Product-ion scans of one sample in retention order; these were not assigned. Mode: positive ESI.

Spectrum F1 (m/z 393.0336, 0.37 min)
138.9705; I=8
156.9803; I=100
174.9910; I=80
175.9935; I=5
190.9698; I=7
193.0019; I=60
194.0046; I=10
211.0132; I=12
275.0074; I=29
293.0183; I=11
294.0255; I=4

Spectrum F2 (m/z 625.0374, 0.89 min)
331.9543; I=1
351.9622; I=1
393.9712; I=3
413.9757; I=2
415.9742; I=2
455.9859; I=2
475.9940; I=3
477.9901; I=5
540.0060; I=11
541.0119; I=2
558.0171; I=3
622.0292; I=100
623.0322; I=19

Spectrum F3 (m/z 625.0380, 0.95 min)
331.9550; I=1
393.9712; I=3
413.9783; I=2
415.9739; I=2
455.9856; I=2
457.9832; I=1
475.9935; I=2
477.9892; I=5
540.0067; I=12
541.0096; I=2
558.0172; I=3
622.0286; I=100
623.0315; I=19

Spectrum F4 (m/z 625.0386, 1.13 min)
331.9551; I=2
393.9715; I=3
413.9779; I=2
415.9721; I=2
455.9871; I=2
475.9922; I=3
477.9890; I=5
540.0070; I=13
541.0070; I=2
558.0164; I=4
622.0294; I=100
623.0323; I=19

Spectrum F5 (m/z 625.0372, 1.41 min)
331.9534; I=1
351.9584; I=1
393.9687; I=3
413.9771; I=2
415.9732; I=2
455.9870; I=3
457.9847; I=1
475.9931; I=3
477.9908; I=5
540.0058; I=13
541.0080; I=2
558.0164; I=4
622.0286; I=100
623.0319; I=18

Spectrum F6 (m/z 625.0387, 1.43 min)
331.9542; I=1
351.9585; I=1
393.9700; I=2
413.9776; I=2
415.9718; I=2
455.9866; I=2
475.9925; I=2
477.9880; I=5
540.0062; I=12
541.0089; I=2
558.0161; I=3
622.0289; I=100
623.0327; I=18

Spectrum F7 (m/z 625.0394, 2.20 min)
331.9544; I=1
351.9632; I=1
393.9696; I=3
413.9757; I=2
415.9740; I=2
455.9876; I=2
475.9927; I=3
477.9906; I=5
540.0054; I=14
541.0100; I=1
558.0171; I=4
622.0284; I=100
623.0317; I=20

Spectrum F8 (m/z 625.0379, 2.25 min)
331.9534; I=2
393.9703; I=3
413.9767; I=2
415.9714; I=2
455.9871; I=2
475.9939; I=2
477.9893; I=5
540.0067; I=11
541.0101; I=2
558.0162; I=4
622.0289; I=100
623.0318; I=18

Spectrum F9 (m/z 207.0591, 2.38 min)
131.0600; I=5
163.0321; I=30
164.0394; I=100
165.0387; I=9
207.0583; I=13

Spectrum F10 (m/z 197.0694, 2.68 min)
91.0418; I=4
104.0496; I=14
105.0525; I=3
107.0590; I=6
119.0594; I=5
124.0201; I=9
131.0596; I=21
133.0742; I=3
134.0071; I=10
134.0488; I=4
135.0130; I=5
135.0550; I=12
147.0561; I=14
149.0169; I=17
150.0223; I=2
151.0326; I=91
152.0339; I=11
161.0191; I=6
174.9861; I=5
176.9819; I=6
178.0197; I=7
179.0275; I=100
180.0290; I=13
181.0261; I=8

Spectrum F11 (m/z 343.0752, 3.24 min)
136.0539; I=11
163.0324; I=100
164.0393; I=19
165.0491; I=73
197.0790; I=5
265.0994; I=8
266.1070; I=7
297.0668; I=11
298.0745; I=9
299.0846; I=58
300.0841; I=12
325.0641; I=40
326.0696; I=8
343.0734; I=5

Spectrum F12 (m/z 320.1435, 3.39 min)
91.0554; I=5
93.0708; I=5
148.1137; I=4
164.0403; I=30
165.0480; I=100
166.0502; I=9
302.1346; I=9
320.1447; I=19

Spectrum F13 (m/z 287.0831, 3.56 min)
109.0656; I=9
123.0427; I=9
124.0522; I=6
136.0226; I=14
148.0627; I=27
149.0698; I=12
150.0744; I=5
163.0323; I=100
164.0396; I=31
165.0480; I=70
166.0534; I=7
211.0830; I=8
227.0627; I=5
263.0839; I=9
267.0758; I=8
285.0863; I=12

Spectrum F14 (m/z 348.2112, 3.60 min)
84.0824; I=9
110.0941; I=2
123.1184; I=3
128.1063; I=3
165.0485; I=11
166.1575; I=5
184.1700; I=100
185.1724; I=15
186.1773; I=2
191.0630; I=5
283.1159; I=2
348.2121; I=2

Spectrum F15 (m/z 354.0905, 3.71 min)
91.0537; I=2
101.0253; I=1
118.0657; I=2
123.1176; I=1
128.0501; I=8
145.0752; I=15
146.0603; I=83
147.0643; I=7
148.0345; I=1
159.0644; I=2
164.0409; I=4
165.0477; I=100
166.0506; I=13
167.0429; I=5
171.0533; I=2
202.1087; I=1
205.0384; I=1
216.1221; I=1

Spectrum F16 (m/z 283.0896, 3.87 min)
97.0669; I=4
119.0555; I=4
120.0562; I=8
133.0746; I=5
136.0221; I=9
151.0345; I=5
155.0361; I=4
157.0187; I=3
163.0319; I=100
164.0395; I=28
165.0485; I=10
179.0270; I=21
283.0897; I=42

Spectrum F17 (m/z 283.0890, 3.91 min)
120.0553; I=12
162.0536; I=4
163.0330; I=100
164.0384; I=33
165.0259; I=6
165.0480; I=13
179.0291; I=20
283.0904; I=26

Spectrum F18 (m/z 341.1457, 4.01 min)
135.0884; I=5
149.1074; I=19
150.0858; I=6
150.1140; I=83
151.1187; I=12
163.0348; I=9
164.0399; I=10
165.0478; I=12
167.0346; I=5
177.0505; I=7
177.1028; I=100
178.1098; I=28
182.1066; I=20
193.0825; I=6
341.1461; I=20

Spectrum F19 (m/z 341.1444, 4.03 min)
132.0836; I=7
149.1069; I=28
150.1157; I=64
160.0736; I=7
164.0409; I=6
165.0471; I=23
166.0467; I=6
177.1028; I=100
178.1084; I=28
179.0298; I=6
179.1156; I=5
182.1034; I=8
265.0908; I=6
281.0597; I=6
341.1433; I=12

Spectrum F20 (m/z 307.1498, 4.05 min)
107.0733; I=6
108.0455; I=16
131.0632; I=4
145.0777; I=3
154.0633; I=4
156.0132; I=12
156.0767; I=12
165.0187; I=4
165.0482; I=100
166.0505; I=9
260.1175; I=13
289.1369; I=9
305.1355; I=4
307.1479; I=11

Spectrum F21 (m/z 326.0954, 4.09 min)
79.0560; I=2
91.0561; I=2
106.0651; I=45
107.0671; I=6
131.0588; I=2
132.0686; I=5
133.0748; I=5
134.0602; I=20
135.0648; I=3
146.0569; I=3
147.0631; I=3
150.0251; I=3
162.0548; I=14
163.0327; I=20
164.0393; I=33
165.0472; I=100
166.0490; I=5
167.0428; I=3
177.0507; I=3
179.0638; I=2
205.0428; I=6
237.0990; I=2
254.0810; I=2
280.0852; I=2
291.1148; I=4
308.0818; I=11
309.0874; I=2

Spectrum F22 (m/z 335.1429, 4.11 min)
132.0708; I=2
149.0115; I=1
163.0324; I=8
164.0403; I=90
165.0477; I=100
166.0438; I=9
167.0428; I=6
177.0490; I=1
189.0469; I=1
279.1161; I=1
289.1357; I=3
291.1210; I=1
317.1309; I=26
318.1342; I=5
319.1316; I=2
335.1426; I=46

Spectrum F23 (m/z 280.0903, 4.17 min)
117.0575; I=92
118.0596; I=6
136.0203; I=4
140.9958; I=3
148.0216; I=4
163.0323; I=100
164.0405; I=27
165.9095; I=3
175.0263; I=5
247.1064; I=7
260.1124; I=3
280.0885; I=51

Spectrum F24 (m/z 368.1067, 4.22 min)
81.0716; I=1
107.0720; I=1
115.0528; I=1
117.0571; I=4
118.0619; I=1
123.1178; I=1
130.9988; I=1
132.0453; I=1
132.0798; I=4
135.0824; I=1
142.0639; I=2
145.0529; I=37
146.0560; I=3
150.0239; I=3
160.0759; I=50
161.0792; I=5
162.0556; I=47
163.0579; I=6
164.0408; I=4
165.0483; I=100
166.0503; I=7
167.0522; I=2
172.0408; I=3
173.0398; I=1
179.0701; I=2
189.0495; I=2
203.0628; I=2
204.0639; I=8
308.0882; I=3

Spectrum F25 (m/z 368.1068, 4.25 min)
117.0585; I=5
132.0432; I=2
132.0689; I=4
133.0709; I=3
134.0623; I=3
135.0811; I=3
145.0511; I=23
146.0547; I=7
160.0755; I=54
161.0795; I=6
162.0550; I=56
163.0576; I=8
165.0487; I=100
166.0511; I=8
167.0466; I=4
172.0398; I=4
177.0906; I=2
189.0486; I=5
203.0628; I=4
204.0668; I=9
264.1342; I=2
323.1544; I=2

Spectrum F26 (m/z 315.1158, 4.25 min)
132.0499; I=7
139.0087; I=10
163.0308; I=44
164.0403; I=100
165.0460; I=27
313.0992; I=5
315.1181; I=12

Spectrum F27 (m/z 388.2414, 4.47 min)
84.0819; I=10
123.1163; I=8
128.1091; I=6
131.0019; I=6
163.0312; I=4
164.0393; I=5
165.0484; I=11
171.0335; I=4
184.1699; I=100
185.1715; I=6
212.8966; I=4
231.0964; I=9
274.2015; I=4

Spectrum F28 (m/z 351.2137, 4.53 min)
118.0635; I=2
119.0614; I=2
131.0727; I=2
136.0210; I=8
146.0603; I=2
163.0326; I=100
164.0373; I=9
164.0928; I=2
164.1293; I=3
165.0481; I=18
166.0528; I=2
167.0444; I=1
175.0336; I=2
189.0492; I=2
191.1185; I=7
192.1275; I=4
196.1224; I=1
218.0822; I=2
232.1024; I=1
233.1069; I=19
234.1135; I=7
239.0873; I=1
258.1045; I=4
259.1107; I=9
265.0795; I=2
276.0597; I=15
277.0643; I=5
278.1044; I=2
290.0742; I=9
292.0894; I=41
293.0962; I=3
308.0854; I=6
318.0681; I=2
331.1562; I=1
336.0811; I=3
349.1561; I=7

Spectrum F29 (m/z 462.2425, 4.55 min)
81.0708; I=4
84.0818; I=33
115.0371; I=7
123.1175; I=30
124.1182; I=4
133.0797; I=6
164.0376; I=5
165.0468; I=8
166.1586; I=48
167.1619; I=7
191.0638; I=14
202.0986; I=4
237.1118; I=5
255.1563; I=4
298.2022; I=100
299.2039; I=30
350.1647; I=4
385.1906; I=5
460.2681; I=5

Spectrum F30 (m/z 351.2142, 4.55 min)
118.0666; I=2
128.0487; I=2
131.0000; I=2
131.0616; I=2
136.0214; I=9
145.0533; I=2
146.0605; I=2
163.0324; I=100
164.0383; I=7
165.0485; I=18
166.0521; I=2
170.0583; I=3
174.0557; I=4
175.0640; I=2
179.0275; I=1
188.0683; I=2
191.1243; I=2
205.0768; I=1
219.0891; I=1
232.0995; I=2
233.0670; I=2
233.1079; I=18
234.1126; I=5
257.1031; I=3
258.1057; I=6
259.1115; I=6
276.0605; I=12
277.0655; I=7
277.1438; I=2
290.0744; I=14
291.0771; I=3
292.0899; I=31
293.0889; I=3
308.0852; I=6
335.1180; I=2
349.1573; I=2

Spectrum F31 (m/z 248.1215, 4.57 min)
70.0669; I=5
88.0768; I=11
106.0877; I=9
124.0913; I=4
129.0402; I=4
202.2170; I=5
228.2319; I=13
229.2343; I=8
246.2422; I=100

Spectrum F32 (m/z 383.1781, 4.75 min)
113.0611; I=2
123.0425; I=3
131.0528; I=2
135.0813; I=3
136.0205; I=4
143.0856; I=2
145.0628; I=5
157.0131; I=2
158.0714; I=3
163.0324; I=46
164.0388; I=7
165.0483; I=100
166.0513; I=5
167.0408; I=6
172.0368; I=2
173.0956; I=20
174.1019; I=3
197.0771; I=2
201.1266; I=35
202.1316; I=5
232.1010; I=4
247.0852; I=3
248.0917; I=4
255.1293; I=2
260.1163; I=4
264.0973; I=2
288.0605; I=8
290.0753; I=9
291.0764; I=3
316.0536; I=9
323.1476; I=2
334.0667; I=2

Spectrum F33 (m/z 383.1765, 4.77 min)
107.0489; I=4
123.0431; I=12
136.0197; I=11
145.0621; I=7
146.0677; I=5
155.0855; I=4
163.0317; I=77
164.0369; I=14
165.0470; I=100
166.0495; I=11
167.0475; I=4
173.0951; I=17
179.0658; I=4
183.0644; I=5
201.1255; I=24
218.0983; I=4
232.0996; I=10
247.0856; I=8
251.1275; I=5
259.1103; I=4
260.1178; I=9
264.0889; I=4
288.0583; I=6
290.0784; I=16
316.0576; I=14
323.1414; I=5

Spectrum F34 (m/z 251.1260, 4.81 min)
121.0289; I=77
121.0638; I=3
122.0314; I=5
149.0594; I=100
150.0632; I=9
157.0172; I=3
163.0343; I=3
177.0920; I=5
205.1227; I=30

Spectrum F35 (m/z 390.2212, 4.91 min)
133.1011; I=5
163.0332; I=12
164.0411; I=63
165.0474; I=99
166.0500; I=10
167.0449; I=7
185.0590; I=4
203.0640; I=7
223.0763; I=9
224.0764; I=5
227.1427; I=4
231.0480; I=5
355.1826; I=44
356.1892; I=13
372.2110; I=52
373.1978; I=100
374.2002; I=29
375.1819; I=5
390.2198; I=45

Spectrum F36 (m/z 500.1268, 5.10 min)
123.0382; I=5
130.0661; I=5
163.0348; I=5
164.0398; I=100
165.0459; I=31
174.0554; I=20
179.0692; I=5
197.0789; I=5
209.0771; I=4
237.1103; I=6
292.0909; I=11
293.0974; I=8
411.2266; I=4
454.1277; I=6

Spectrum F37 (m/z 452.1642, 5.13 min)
97.0645; I=21
115.0744; I=9
130.0652; I=5
164.0381; I=22
165.0505; I=11
174.0548; I=14
184.0783; I=6
193.0780; I=5
233.1023; I=10
243.0900; I=5
276.0579; I=6
290.0736; I=8
291.0823; I=7
292.0901; I=85
293.0944; I=20
329.1412; I=5
336.0833; I=5
338.0951; I=37
339.0983; I=7
347.1525; I=6
348.1151; I=16
365.1661; I=6
394.1219; I=100
395.1243; I=25
434.1531; I=7
449.2614; I=6
450.2582; I=5
452.1611; I=10

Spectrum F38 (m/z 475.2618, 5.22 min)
135.1157; I=4
149.0937; I=4
165.0481; I=100
166.0520; I=18
175.0306; I=5
191.0639; I=13
197.0760; I=4
457.2520; I=12
473.2435; I=15
475.2681; I=46

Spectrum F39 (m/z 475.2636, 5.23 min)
119.0865; I=4
123.0438; I=3
135.0823; I=3
163.1132; I=4
165.0484; I=100
166.0491; I=8
167.0436; I=10
191.0609; I=5
277.1337; I=3
285.1418; I=4
349.1612; I=5
421.2194; I=4
440.2381; I=4
455.2403; I=3
457.2472; I=10
459.2700; I=7
473.2486; I=5
475.2667; I=43

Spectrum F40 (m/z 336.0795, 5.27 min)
116.0489; I=9
164.0402; I=5
165.0477; I=66
166.0503; I=11
172.0385; I=100
173.0433; I=16
174.0498; I=5
219.1010; I=6
277.1411; I=5
294.8999; I=4

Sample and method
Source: Ceratotherium simum simum
Instrument: maXis
Preparation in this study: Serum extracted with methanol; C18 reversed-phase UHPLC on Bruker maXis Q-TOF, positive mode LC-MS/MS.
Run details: material: serum; treatment: digested; extract: methanol
Study: SD Zoo - Rhino serum - 2020
Accession: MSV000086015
